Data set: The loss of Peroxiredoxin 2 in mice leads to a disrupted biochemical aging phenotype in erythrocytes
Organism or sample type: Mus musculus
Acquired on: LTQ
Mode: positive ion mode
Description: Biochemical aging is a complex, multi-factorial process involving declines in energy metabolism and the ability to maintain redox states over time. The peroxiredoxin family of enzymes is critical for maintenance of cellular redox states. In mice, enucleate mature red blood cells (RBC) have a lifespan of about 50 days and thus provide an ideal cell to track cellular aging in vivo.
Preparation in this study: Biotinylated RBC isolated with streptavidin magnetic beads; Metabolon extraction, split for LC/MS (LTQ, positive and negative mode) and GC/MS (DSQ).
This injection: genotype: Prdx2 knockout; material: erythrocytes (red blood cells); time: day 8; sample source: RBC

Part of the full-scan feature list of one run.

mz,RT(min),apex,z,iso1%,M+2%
766.9,4.84,1.4e5,1,28,-
636.1,4.84,9.3e4,1,43,-
969.3,4.84,8.5e4,-,-,-
789.5,4.84,8.3e4,1,38,-
649.6,4.84,8.0e4,-,-,-
937.1,4.84,7.7e4,-,-,-
549.7,4.84,7.2e4,-,-,-
645.1,4.85,4.3e5,-,-,-
659.8,4.85,4.2e5,-,-,-
796.8,4.85,2.6e5,-,-,-
562.2,4.85,2.5e5,-,-,-
787.9,4.85,2.5e5,-,-,-
580.7,4.85,2.2e5,-,-,-
574.4,4.85,1.7e5,-,-,-
656.7,4.85,8.4e4,-,-,-
781.2,4.85,8.3e4,1,45,23
798.8,4.85,8.1e4,-,-,-
657.3,4.85,7.9e4,-,-,-
674.4,4.86,2.8e5,1,57,-
805.6,4.86,1.9e5,1,50,-
681.7,4.86,1.8e5,-,-,-
682.5,4.86,1.8e5,1,67,-
581.3,4.86,1.7e5,-,-,-
668.6,4.86,1.7e5,-,-,-
594.2,4.86,1.6e5,-,-,-
575.1,4.86,1.5e5,-,-,-
676.2,4.86,1.3e5,1,33,-
664.1,4.86,1.1e5,1,13,-
814.2,4.86,1.1e5,1,72,-
662.6,4.86,8.1e4,-,-,-
689.1,4.86,2.2e5,1,55,-
605.9,4.86,1.8e5,-,-,-
593.3,4.86,1.8e5,-,-,-
703.7,4.86,1.6e5,-,-,-
704.6,4.86,1.5e5,1,33,-
697.2,4.86,1.2e5,1,60,-
290.3,4.86,1.2e5,1,20,-
599.4,4.86,1.1e5,-,-,-
840.7,4.86,1.0e5,-,-,-
823.2,4.86,9.3e4,-,-,-
816.2,4.86,7.8e4,-,-,-
832.2,4.86,7.7e4,1,82,-
619.3,4.87,1.2e5,-,-,-
618.3,4.87,8.0e4,-,-,-
725.8,4.87,7.3e4,-,-,-
632.0,4.88,7.9e4,-,-,-
186.3,4.88,3.6e5,1,15,-
418.2,4.90,1.2e5,-,-,-
225.2,4.92,1.4e5,1,23,-
218.1,4.92,8.3e4,1,26,-
304.3,4.92,7.4e4,-,-,-
394.5,4.93,8.7e4,-,-,-
344.3,4.93,8.4e4,1,36,-
542.2,4.94,1.0e5,1,30,-
498.2,4.94,8.5e4,1,29,-
377.3,4.95,9.1e4,-,-,-
347.0,4.97,2.0e5,1,35,13
346.0,4.97,1.6e5,-,-,-
344.9,4.97,1.1e5,-,-,-
394.5,5.00,8.2e4,-,-,-
332.3,5.03,1.3e5,1,34,-
248.0,5.04,2.4e5,1,14,19
231.1,5.04,1.1e5,-,-,-
253.2,5.04,8.9e4,-,-,-
292.0,5.05,4.8e5,1,17,-
297.2,5.05,2.2e5,1,23,-
300.2,5.06,4.0e5,1,17,-
232.0,5.06,3.7e5,1,15,-
263.9,5.06,2.4e5,1,19,-
269.2,5.06,2.1e5,1,19,-
215.2,5.06,1.5e5,-,-,-
302.3,5.08,4.9e5,1,22,-
291.2,5.08,8.8e4,-,-,-
286.0,5.08,7.3e4,-,-,-
234.0,5.08,1.2e5,-,-,-
254.1,5.08,8.9e4,-,-,-
454.0,5.08,7.7e4,-,-,-
446.2,5.09,1.1e5,1,41,-
432.0,5.10,2.7e6,1,26,5
437.2,5.10,6.6e5,1,28,6
431.4,5.10,3.6e5,-,-,-
474.1,5.10,2.0e5,1,29,-
850.9,5.10,1.4e5,1,47,15
400.4,5.10,7.5e5,1,28,-
239.2,5.10,1.1e5,-,-,-
417.1,5.12,4.6e5,-,-,-
416.1,5.12,4.0e5,-,-,-
419.1,5.12,3.8e5,1,28,28
426.3,5.12,3.0e5,1,26,-
423.3,5.12,1.5e5,-,-,-
415.2,5.12,1.2e5,-,-,-
422.3,5.12,1.1e5,-,-,-
330.1,5.12,9.2e4,1,34,-
440.3,5.12,7.7e4,-,-,-
418.2,5.12,3.0e5,-,-,-
262.0,5.14,2.8e6,1,15,3
245.0,5.14,1.2e6,-,-,-
267.2,5.14,7.7e5,1,15,-
261.4,5.14,3.3e5,-,-,-
510.7,5.14,1.7e5,-,-,-
